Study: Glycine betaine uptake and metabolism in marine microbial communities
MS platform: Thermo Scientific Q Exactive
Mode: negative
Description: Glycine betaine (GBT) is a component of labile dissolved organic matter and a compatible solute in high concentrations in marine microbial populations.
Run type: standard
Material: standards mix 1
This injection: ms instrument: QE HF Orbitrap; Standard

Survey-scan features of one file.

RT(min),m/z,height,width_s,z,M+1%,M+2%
14.75,131.0353,6.1e5,4,-,-,-
14.75,82.0286,5.1e5,4,-,-,-
14.75,122.0349,5.0e5,5,-,-,-
14.75,120.0556,4.9e5,5,-,-,-
14.75,171.0670,4.7e5,5,-,-,-
14.75,130.0400,4.6e5,3,-,-,-
14.75,175.0619,3.5e5,3,-,-,-
14.75,189.0775,3.5e5,5,-,-,-
14.75,144.0558,2.2e5,11,-,-,-
14.80,60.9747,1.3e5,19,-,-,-
14.80,112.9981,1.2e5,11,-,-,-
14.84,105.9348,1.4e5,6,-,-,-
14.84,95.9790,1.3e5,19,-,-,-
14.89,171.1383,1.3e5,33,-,-,-
14.89,96.0556,1.3e5,6,-,-,-
14.90,222.9146,1.6e5,10,-,-,-
14.90,134.0462,1.1e5,13,-,-,-
14.92,116.9275,5.3e5,28,-,-,-
14.92,141.0005,8.9e4,6,-,-,-
14.93,60.8695,5.7e5,5,-,-,-
14.96,72.9919,1.1e5,11,-,-,-
14.96,133.9840,8.1e4,10,-,-,-
14.98,60.8695,5.6e5,5,-,-,-
14.98,114.9352,1.9e5,11,-,-,-
14.98,101.0233,1.2e5,12,-,-,-
14.99,68.0130,8.5e5,7,-,-,-
14.99,92.0242,8.0e5,8,-,-,-
14.99,136.0506,7.9e5,13,-,-,-
14.99,121.0509,7.6e5,11,-,-,-
14.99,66.0085,6.0e5,9,-,-,-
14.99,82.0286,5.7e5,9,-,-,-
14.99,175.0618,5.2e5,5,-,-,-
14.99,95.0239,4.6e5,10,-,-,-
14.99,124.0506,3.6e5,10,-,-,-
14.99,172.0622,3.5e5,16,-,-,-
14.99,138.0663,3.4e5,12,-,-,-
14.99,202.0730,2.9e5,16,-,-,-
14.99,121.0396,2.8e5,18,-,-,-
14.99,125.0346,2.7e5,7,-,-,-
14.99,137.0346,2.6e5,17,-,-,-
14.99,173.0825,2.6e5,24,-,-,-
14.99,97.0396,2.3e5,25,-,-,-
14.99,111.0189,1.5e5,14,-,-,-
14.99,69.0081,1.5e5,9,-,-,-
14.99,214.0804,1.3e5,23,-,-,-
15.01,165.0186,1.8e5,33,-,-,-
15.01,139.0504,1.2e5,10,-,-,-
15.03,112.9981,1.4e5,11,-,-,-
15.04,134.0714,2.3e5,12,-,-,-
15.04,165.0774,1.7e5,12,-,-,-
15.06,135.9441,1.8e5,33,-,-,-
15.06,141.0004,1.1e5,6,-,-,-
15.06,157.0116,9.4e4,5,-,-,-
15.07,120.0556,8.6e5,5,-,-,-
15.07,122.0349,6.5e5,9,-,-,-
15.07,159.0668,5.5e5,10,-,-,-
15.07,187.0619,2.6e5,11,-,-,-
15.07,135.0553,2.2e5,8,-,-,-
15.07,178.0616,1.6e5,10,-,-,-
15.09,148.0507,8.0e5,11,-,-,-
15.09,105.0447,7.2e5,11,-,-,-
15.09,61.0174,6.9e5,11,-,-,-
15.09,134.0350,6.8e5,13,-,-,-
15.09,157.0512,6.8e5,8,-,-,-
15.09,171.0668,6.7e5,9,-,-,-
15.09,118.0400,6.2e5,13,-,-,-
15.09,133.0509,5.5e5,14,-,-,-
15.09,186.0780,5.3e5,8,-,-,-
15.09,130.0401,5.3e5,9,-,-,-
15.09,90.0086,4.8e5,7,-,-,-
15.09,160.0508,3.6e5,8,-,-,-
15.09,198.0781,3.5e5,6,-,-,-
15.09,201.0777,3.0e5,6,-,-,-
15.09,116.0244,2.5e5,6,-,-,-
15.09,119.0240,2.4e5,18,-,-,-
15.09,216.0887,2.2e5,12,-,-,-
15.09,146.0351,2.2e5,15,-,-,-
15.09,184.0623,1.7e5,7,-,-,-
15.09,133.0397,1.7e5,8,-,-,-
15.09,225.0892,1.7e5,7,-,-,-
15.09,228.0889,1.6e5,7,-,-,-
15.09,191.0569,1.6e5,8,-,-,-
15.09,183.0669,1.6e5,18,-,-,-
15.09,158.0464,1.6e5,10,-,-,-
15.09,185.0827,1.5e5,12,-,-,-
15.09,200.0937,1.2e5,13,-,-,-
15.09,203.0935,1.2e5,9,-,-,-
15.12,60.8695,5.6e5,6,-,-,-
15.12,211.0735,1.5e5,8,-,-,-
15.13,133.0132,1.5e5,23,-,-,-
15.13,88.0028,1.2e5,14,-,-,-
15.15,61.0164,8.0e5,10,-,-,-
15.15,105.9348,1.3e5,29,-,-,-
15.16,61.0269,3.1e5,47,-,-,-
15.16,227.8573,2.4e5,48,-,-,-
15.16,114.9350,1.6e5,18,-,-,-
15.18,122.0347,3.7e5,5,-,-,-
15.21,166.0536,1.4e5,37,-,-,-
15.23,122.0348,2.4e5,7,-,-,-
15.23,213.0729,1.7e5,5,-,-,-
15.26,103.0025,1.4e5,39,-,-,-
15.26,185.0825,1.4e5,8,-,-,-
15.27,61.1145,7.7e5,37,-,-,-
15.27,60.8695,6.6e5,8,-,-,-
15.29,116.9275,5.9e5,36,-,-,-
15.29,60.9789,2.1e5,21,-,-,-
15.29,95.9790,1.5e5,10,-,-,-
15.30,61.0359,3.4e5,40,-,-,-
15.32,61.0273,2.8e5,10,-,-,-
15.32,205.1594,1.7e5,31,-,-,-
15.34,134.0350,7.5e5,6,-,-,-
15.34,81.0446,5.6e5,6,-,-,-
15.34,111.0553,5.2e5,5,-,-,-
15.34,107.0433,5.2e5,5,-,-,-
15.34,110.0349,5.1e5,6,-,-,-
15.34,108.0192,4.8e5,7,-,-,-
15.34,138.0663,4.5e5,5,-,-,-
15.34,121.0397,3.8e5,4,-,-,-
15.34,125.0346,3.8e5,3,-,-,-
15.34,137.0347,2.8e5,7,-,-,-
15.34,72.0079,1.8e5,73,-,-,-
15.34,80.0105,1.6e5,100,-,-,-
15.34,72.9920,1.3e5,11,-,-,-
15.34,129.0911,1.2e5,37,-,-,-
15.34,272.9245,9.3e4,8,-,-,-
15.35,94.9915,1.0e5,7,-,-,-
15.37,66.0085,7.8e5,5,-,-,-
15.37,112.9845,1.7e5,29,-,-,-
15.37,245.0333,1.0e5,12,-,-,-
15.38,222.9145,9.9e4,7,-,-,-
15.41,60.9790,2.4e5,29,-,-,-
15.41,214.0800,1.9e5,12,-,-,-
15.41,188.9538,8.8e4,8,-,-,-
15.48,87.0188,1.8e5,115,-,-,-
15.48,60.9735,1.5e5,24,-,-,-
15.49,121.0508,9.2e5,4,-,-,-
15.49,82.0398,8.5e5,6,-,-,-
15.49,107.0240,7.5e5,6,-,-,-
15.49,95.0239,7.4e5,7,-,-,-
15.49,171.0668,7.4e5,4,-,-,-
15.49,65.9972,6.8e5,8,-,-,-
15.49,90.0086,6.6e5,5,-,-,-
15.49,108.0192,6.3e5,5,-,-,-
15.49,123.0553,6.2e5,4,-,-,-
15.49,124.0506,6.0e5,4,-,-,-
15.49,111.0552,6.0e5,4,-,-,-
15.49,97.0396,5.0e5,6,-,-,-
15.49,93.0082,5.0e5,6,-,-,-
15.49,111.0189,5.0e5,5,-,-,-
15.49,149.0459,4.8e5,6,-,-,-
15.49,99.0188,4.8e5,7,-,-,-
15.49,173.0461,4.2e5,7,-,-,-
15.49,137.0347,3.9e5,6,-,-,-
15.49,152.0456,3.5e5,7,-,-,-
15.49,114.0185,3.4e5,7,-,-,-
15.49,146.0350,2.7e5,11,-,-,-
15.49,113.0345,2.6e5,7,-,-,-
15.49,117.0188,2.2e5,11,-,-,-
15.49,96.0080,2.0e5,9,-,-,-
15.49,191.0568,1.9e5,7,-,-,-
15.49,100.0393,1.7e5,43,-,-,-
15.49,94.0286,1.5e5,15,-,-,-
15.49,112.9981,1.4e5,59,-,-,-
15.51,61.0052,1.8e5,15,-,-,-
15.52,88.0028,1.7e5,17,-,-,-
15.52,101.0344,1.0e5,24,-,-,-
15.56,227.8551,2.2e5,26,-,-,-
15.56,96.0556,1.9e5,24,-,-,-
15.57,171.1383,1.0e5,14,-,-,-
15.62,122.0349,9.2e5,4,-,-,-
15.62,157.0511,8.6e5,4,-,-,-
15.62,134.0350,8.4e5,4,-,-,-
15.62,120.0556,8.0e5,4,-,-,-
15.62,130.0400,7.1e5,4,-,-,-
15.62,105.0447,6.8e5,4,-,-,-
15.62,175.0618,6.5e5,7,-,-,-
15.62,150.0664,6.4e5,4,-,-,-
15.62,118.0400,6.3e5,4,-,-,-
15.62,133.0510,6.3e5,4,-,-,-
15.62,171.0668,5.9e5,7,-,-,-
15.62,162.0665,5.0e5,11,-,-,-
15.62,110.0348,4.8e5,4,-,-,-
15.62,90.0085,4.8e5,6,-,-,-
15.62,147.0667,4.8e5,7,-,-,-
15.62,177.0774,4.6e5,5,-,-,-
15.62,186.0780,4.6e5,7,-,-,-
15.62,189.0776,4.3e5,17,-,-,-
15.62,216.0887,4.1e5,5,-,-,-
15.62,187.0620,3.9e5,6,-,-,-
15.62,121.0397,3.8e5,7,-,-,-
15.62,202.0729,3.6e5,6,-,-,-
15.62,201.0775,3.3e5,7,-,-,-
15.62,144.0558,3.3e5,17,-,-,-
15.62,172.0621,3.2e5,8,-,-,-
15.62,190.0728,3.2e5,4,-,-,-
15.62,146.0714,2.7e5,12,-,-,-
15.62,166.0614,2.7e5,6,-,-,-
15.62,225.0891,2.2e5,9,-,-,-
15.62,210.0782,2.0e5,14,-,-,-
15.62,119.0240,1.9e5,9,-,-,-
15.62,154.0613,1.9e5,9,-,-,-
15.62,133.0397,1.8e5,5,-,-,-
15.62,138.0298,1.7e5,6,-,-,-
15.62,61.0036,1.7e5,5,-,-,-
15.62,160.0621,1.4e5,10,-,-,-
15.62,127.0502,1.3e5,8,-,-,-
15.63,183.0670,1.4e5,8,-,-,-
15.65,115.0390,1.3e5,17,-,-,-
15.68,60.9822,5.3e5,8,-,-,-
15.68,61.0358,2.8e5,31,-,-,-
15.68,60.9572,2.4e5,10,-,-,-
15.71,162.0778,9.6e4,8,-,-,-
15.74,214.0798,1.2e5,17,-,-,-
15.76,246.9299,2.4e5,23,-,-,-
15.76,162.9593,1.1e5,18,-,-,-
15.77,134.9810,9.6e4,13,-,-,-
15.77,272.9245,9.5e4,7,-,-,-
15.81,245.0332,7.6e4,5,-,-,-
15.82,63.9994,1.3e5,6,-,-,-
15.82,304.9206,9.5e4,14,-,-,-
15.84,156.9422,1.7e5,97,-,-,-
15.85,166.0615,1.9e5,13,-,-,-
15.85,100.0392,1.0e5,10,-,-,-
15.87,87.0076,2.5e5,13,-,-,-
15.87,222.9147,1.2e5,21,-,-,-
15.87,135.9442,9.1e4,8,-,-,-
15.87,129.0911,8.6e4,13,-,-,-
15.88,227.8586,2.2e5,28,-,-,-
15.88,114.9351,1.8e5,73,-,-,-
15.88,60.9748,1.4e5,12,-,-,-
15.90,60.8695,6.7e5,8,-,-,-
15.90,339.9047,4.5e5,4,-,-,-
15.90,61.9979,2.8e5,12,-,-,-
15.90,105.9348,1.9e5,29,-,-,-
15.90,166.0537,1.6e5,7,-,-,-
15.90,213.0728,1.5e5,11,-,-,-
15.90,190.0729,1.3e5,5,-,-,-
15.92,61.0364,2.7e5,10,-,-,-
15.92,60.9786,1.8e5,10,-,-,-
15.93,205.1594,1.4e5,25,-,-,-
15.98,82.0398,9.1e5,4,-,-,-
15.98,150.0665,8.5e5,6,-,-,-
15.98,130.0401,8.5e5,4,-,-,-
15.98,163.0617,8.1e5,16,-,-,-
15.98,159.0669,7.1e5,4,-,-,-
15.98,107.0240,6.9e5,3,-,-,-
15.98,95.0239,6.9e5,5,-,-,-
15.98,82.0286,6.6e5,7,-,-,-
15.98,108.0192,6.0e5,6,-,-,-
15.98,175.0619,5.9e5,7,-,-,-
15.98,124.0506,5.8e5,4,-,-,-
15.98,189.0776,5.8e5,6,-,-,-
15.98,110.0348,5.3e5,5,-,-,-
15.98,147.0667,5.0e5,18,-,-,-
15.98,149.0460,4.7e5,5,-,-,-
15.98,121.0397,4.2e5,7,-,-,-
15.98,138.0663,4.1e5,7,-,-,-
15.98,187.0619,4.0e5,7,-,-,-
15.98,99.0188,3.7e5,13,-,-,-
15.98,97.0396,3.2e5,11,-,-,-
15.98,111.0189,3.2e5,8,-,-,-
15.98,125.0346,2.9e5,29,-,-,-
15.98,173.0825,2.9e5,7,-,-,-
15.98,225.0892,2.4e5,13,-,-,-
15.98,84.0191,2.3e5,5,-,-,-
15.98,113.0345,1.9e5,8,-,-,-
15.98,108.0555,1.8e5,33,-,-,-
15.98,140.0456,1.8e5,8,-,-,-
15.98,152.0457,1.8e5,26,-,-,-
15.98,123.9010,1.1e5,14,-,-,-
15.99,228.0889,2.4e5,11,-,-,-
15.99,160.0621,1.2e5,10,-,-,-
16.03,256.9112,1.5e5,25,-,-,-
16.04,100.0393,1.4e5,24,-,-,-
16.04,272.9244,1.2e5,19,-,-,-
16.09,105.0447,9.1e5,9,-,-,-
16.09,134.0350,8.8e5,6,-,-,-
16.09,121.0509,8.7e5,19,-,-,-
16.09,157.0512,8.3e5,10,-,-,-
16.09,133.0510,8.1e5,4,-,-,-
16.09,118.0400,7.8e5,13,-,-,-
16.09,90.0086,7.1e5,9,-,-,-
16.09,123.0553,6.1e5,15,-,-,-
16.09,186.0779,4.6e5,10,-,-,-
16.09,162.0666,4.5e5,14,-,-,-
16.09,144.0558,4.2e5,16,-,-,-
16.09,198.0781,4.2e5,18,-,-,-
16.09,93.0082,4.2e5,13,-,-,-
16.09,177.0775,4.0e5,13,-,-,-
16.09,172.0622,3.8e5,14,-,-,-
16.09,173.0462,3.5e5,8,-,-,-
16.09,146.0714,3.1e5,11,-,-,-
16.09,161.0460,3.1e5,22,-,-,-
16.09,160.0508,3.1e5,15,-,-,-
16.09,185.0826,2.8e5,8,-,-,-
16.09,133.0397,2.7e5,13,-,-,-
16.09,174.0666,2.6e5,6,-,-,-
16.09,60.9566,2.6e5,23,-,-,-
16.09,89.0133,2.5e5,13,-,-,-
16.09,137.0347,2.5e5,18,-,-,-
16.09,135.0554,2.5e5,10,-,-,-
16.09,156.0560,2.4e5,20,-,-,-
16.09,184.0623,2.2e5,20,-,-,-
16.09,119.0604,2.2e5,9,-,-,-
16.09,227.8548,1.7e5,21,-,-,-
16.09,135.0667,1.7e5,7,-,-,-
16.09,191.0933,1.6e5,11,-,-,-
16.09,203.0934,1.6e5,10,-,-,-
16.09,117.0448,1.3e5,8,-,-,-
16.09,241.0844,1.3e5,12,-,-,-
16.09,61.0085,1.2e5,7,-,-,-
16.09,211.0736,1.0e5,6,-,-,-
16.10,171.0669,8.5e5,9,-,-,-
16.10,117.0187,1.8e5,23,-,-,-
16.10,96.0556,1.7e5,16,-,-,-
16.10,161.0824,1.6e5,7,-,-,-
16.10,176.0822,1.2e5,11,-,-,-
16.10,162.0777,1.1e5,8,-,-,-
16.10,85.0283,1.0e5,14,-,-,-
16.12,190.9744,1.4e5,17,-,-,-
16.15,134.0350,6.5e5,9,-,-,-
16.15,107.0433,5.3e5,8,-,-,-
16.15,94.9919,1.1e5,15,-,-,-
16.17,65.9972,3.8e5,13,-,-,-
16.17,180.9574,3.3e5,127,-,-,-
16.18,222.9147,1.1e5,9,-,-,-
16.18,188.9539,9.9e4,6,-,-,-
16.20,61.0270,2.8e5,47,-,-,-
16.20,123.9010,1.2e5,17,-,-,-
16.20,96.9686,1.1e5,40,-,-,-
16.20,157.0115,9.4e4,8,-,-,-
16.22,72.0079,1.4e5,10,-,-,-
16.25,210.0782,1.7e5,10,-,-,-
16.25,119.0240,1.3e5,6,-,-,-
16.25,166.0615,1.2e5,11,-,-,-
16.25,127.0502,1.1e5,9,-,-,-
16.25,141.0005,9.2e4,15,-,-,-
16.26,105.9348,1.5e5,80,-,-,-
16.26,94.0286,1.3e5,13,-,-,-
16.26,134.9809,1.0e5,9,-,-,-
16.28,61.0174,5.8e5,29,-,-,-
16.28,85.0283,1.1e5,17,-,-,-
16.28,293.1760,8.9e4,9,-,-,-
16.29,60.8696,6.4e5,5,-,-,-
16.29,96.0080,1.8e5,19,-,-,-
16.29,94.0035,1.3e5,16,-,-,-
16.29,100.0029,1.2e5,11,-,-,-
16.29,174.0666,1.2e5,6,-,-,-
16.29,89.0232,9.2e4,11,-,-,-
16.31,166.0535,1.2e5,41,-,-,-
16.31,138.0187,1.1e5,26,-,-,-
16.33,227.8543,1.5e5,5,-,-,-
16.33,256.9110,1.5e5,9,-,-,-
16.36,245.0334,8.6e4,10,-,-,-
16.37,108.0385,1.0e5,9,-,-,-
16.40,171.0669,5.9e5,7,-,-,-
16.40,60.8695,4.3e5,5,-,-,-
16.40,103.0025,1.1e5,11,-,-,-
16.42,214.0803,1.8e5,70,-,-,-
16.44,61.0100,1.5e5,23,-,-,-
16.44,72.0079,1.0e5,7,-,-,-
16.45,90.0086,5.1e5,10,-,-,-
16.45,146.0350,1.9e5,12,-,-,-
16.47,227.8579,2.0e5,25,-,-,-
16.47,322.9186,6.8e4,8,-,-,-
16.49,105.0446,9.2e5,5,-,-,-
16.49,136.0506,9.0e5,7,-,-,-
16.49,122.0349,8.7e5,4,-,-,-
16.49,130.0401,8.4e5,4,-,-,-
16.49,134.0350,7.8e5,4,-,-,-
16.49,150.0664,7.0e5,5,-,-,-
16.49,68.0130,6.6e5,7,-,-,-
16.49,157.0511,6.6e5,9,-,-,-
16.49,60.8695,5.8e5,6,-,-,-
16.49,159.0669,5.4e5,8,-,-,-
16.49,123.0553,4.5e5,11,-,-,-
16.49,172.0622,3.9e5,9,-,-,-
16.49,110.0348,3.7e5,5,-,-,-
16.49,173.0824,3.2e5,10,-,-,-
16.49,89.0133,2.4e5,14,-,-,-
16.49,201.0778,2.0e5,14,-,-,-
16.49,174.0665,1.8e5,9,-,-,-
16.49,116.0244,1.7e5,30,-,-,-
16.49,100.0393,1.3e5,10,-,-,-
16.49,101.0233,1.1e5,11,-,-,-
16.52,60.9997,8.5e5,10,-,-,-
16.52,199.1700,8.7e4,10,-,-,-
16.55,133.0510,4.9e5,11,-,-,-
16.55,160.0508,2.1e5,14,-,-,-
16.55,190.0730,1.6e5,13,-,-,-
16.55,239.1057,1.3e5,9,-,-,-
16.56,131.0816,3.1e5,31,-,-,-
16.56,227.8556,2.3e5,40,-,-,-
16.56,161.0923,1.8e5,34,-,-,-
16.56,100.0029,9.8e4,6,-,-,-
16.56,123.9011,8.1e4,5,-,-,-
16.60,61.0021,3.6e5,5,-,-,-
16.60,61.0049,2.5e5,8,-,-,-
16.60,72.9919,1.1e5,8,-,-,-
16.61,213.0728,1.5e5,9,-,-,-
